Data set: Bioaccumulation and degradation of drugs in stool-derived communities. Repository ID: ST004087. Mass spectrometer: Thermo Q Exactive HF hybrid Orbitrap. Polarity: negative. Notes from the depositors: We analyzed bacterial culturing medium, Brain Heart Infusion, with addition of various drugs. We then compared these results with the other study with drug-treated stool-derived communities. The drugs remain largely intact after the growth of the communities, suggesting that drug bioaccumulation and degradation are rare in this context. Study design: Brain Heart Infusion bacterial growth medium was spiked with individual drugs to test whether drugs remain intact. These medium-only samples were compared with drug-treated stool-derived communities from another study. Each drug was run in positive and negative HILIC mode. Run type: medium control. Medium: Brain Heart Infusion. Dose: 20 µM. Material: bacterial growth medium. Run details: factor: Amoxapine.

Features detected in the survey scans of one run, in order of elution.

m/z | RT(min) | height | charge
274.105 | 2.84 | 4.1e5 | -
337.126 | 2.84 | 4.1e5 | -
190.035 | 2.84 | 3.6e5 | -
199.072 | 2.84 | 1.8e5 | -
688.316 | 2.84 | 1.6e5 | -
318.131 | 2.85 | 1.4e6 | 1
171.006 | 2.85 | 9.5e5 | -
308.099 | 2.85 | 6.2e5 | -
293.049 | 2.85 | 5.9e5 | -
574.215 | 2.85 | 2.7e5 | -
215.032 | 2.85 | 2.6e5 | -
416.179 | 2.85 | 2.4e5 | -
474.221 | 2.85 | 1.4e5 | -
523.325 | 2.86 | 1.3e6 | 1
315.204 | 2.86 | 1.0e6 | 1
276.120 | 2.86 | 6.3e5 | -
329.220 | 2.86 | 4.6e5 | -
235.076 | 2.86 | 3.9e5 | -
343.235 | 2.86 | 2.7e5 | -
313.152 | 2.86 | 2.2e5 | -
367.136 | 2.86 | 1.7e5 | -
561.215 | 2.86 | 1.7e5 | -
201.135 | 2.86 | 1.6e5 | -
210.991 | 2.86 | 1.4e6 | -
100.933 | 2.86 | 1.0e6 | -
547.227 | 2.86 | 9.9e5 | 2
511.098 | 2.86 | 5.2e5 | -
701.275 | 2.86 | 5.1e5 | -
559.199 | 2.86 | 5.0e5 | -
415.231 | 2.86 | 4.3e5 | -
385.173 | 2.86 | 4.2e5 | -
513.123 | 2.86 | 3.1e5 | -
601.211 | 2.86 | 2.7e5 | -
499.180 | 2.86 | 2.2e5 | -
416.252 | 2.86 | 2.2e5 | -
504.232 | 2.86 | 2.0e5 | -
415.184 | 2.86 | 1.9e5 | -
166.062 | 2.86 | 1.7e5 | -
432.211 | 2.86 | 1.5e5 | -
500.284 | 2.86 | 1.5e5 | -
341.109 | 2.87 | 1.5e6 | 1
589.210 | 2.87 | 1.5e6 | 1
545.184 | 2.87 | 1.1e6 | 1
431.104 | 2.87 | 1.1e6 | 1
377.086 | 2.87 | 1.0e6 | 1
729.232 | 2.87 | 9.3e5 | -
228.064 | 2.87 | 7.1e5 | -
459.045 | 2.87 | 6.4e5 | 1
722.302 | 2.87 | 6.2e5 | 1
250.093 | 2.87 | 5.3e5 | -
598.285 | 2.87 | 4.6e5 | -
345.142 | 2.87 | 4.3e5 | -
473.163 | 2.87 | 4.3e5 | -
373.192 | 2.87 | 4.2e5 | -
167.997 | 2.87 | 3.4e5 | -
122.072 | 2.87 | 3.3e5 | -
401.168 | 2.87 | 3.1e5 | -
475.131 | 2.87 | 2.8e5 | -
358.174 | 2.87 | 2.8e5 | -
600.299 | 2.87 | 2.5e5 | -
168.042 | 2.87 | 2.4e5 | -
592.210 | 2.87 | 2.4e5 | -
98.024 | 2.87 | 2.3e5 | -
537.168 | 2.87 | 2.2e5 | -
191.039 | 2.87 | 2.1e5 | -
533.136 | 2.87 | 1.8e5 | -
311.038 | 2.87 | 1.8e5 | -
557.258 | 2.87 | 1.8e5 | -
618.237 | 2.87 | 1.5e5 | -
319.115 | 2.87 | 1.4e5 | -
65.906 | 2.87 | 1.4e5 | -
403.184 | 2.88 | 1.3e6 | -
558.216 | 2.88 | 9.1e5 | -
433.194 | 2.88 | 8.3e5 | 1
354.179 | 2.88 | 7.6e5 | -
419.179 | 2.88 | 3.8e5 | -
414.200 | 2.88 | 3.7e5 | -
396.189 | 2.88 | 2.4e5 | -
373.221 | 2.88 | 2.3e5 | -
320.146 | 2.88 | 1.9e5 | -
665.146 | 2.88 | 1.8e5 | -
382.173 | 2.88 | 1.8e5 | -
304.145 | 2.88 | 1.4e5 | -
663.285 | 2.88 | 1.4e5 | -
547.200 | 2.89 | 1.1e6 | -
323.029 | 2.89 | 6.8e5 | -
304.115 | 2.89 | 6.5e5 | -
544.227 | 2.89 | 5.2e5 | 1
329.147 | 2.89 | 3.9e5 | -
276.139 | 2.89 | 2.9e5 | -
447.174 | 2.89 | 2.5e5 | -
395.131 | 2.89 | 1.5e5 | -
400.231 | 2.89 | 1.4e5 | -
272.173 | 2.89 | 1.5e6 | 1
191.029 | 2.89 | 5.7e5 | -
473.091 | 2.89 | 5.7e5 | -
178.072 | 2.89 | 4.5e5 | -
460.205 | 2.89 | 3.5e5 | -
348.141 | 2.89 | 2.9e5 | -
343.163 | 2.89 | 2.9e5 | -
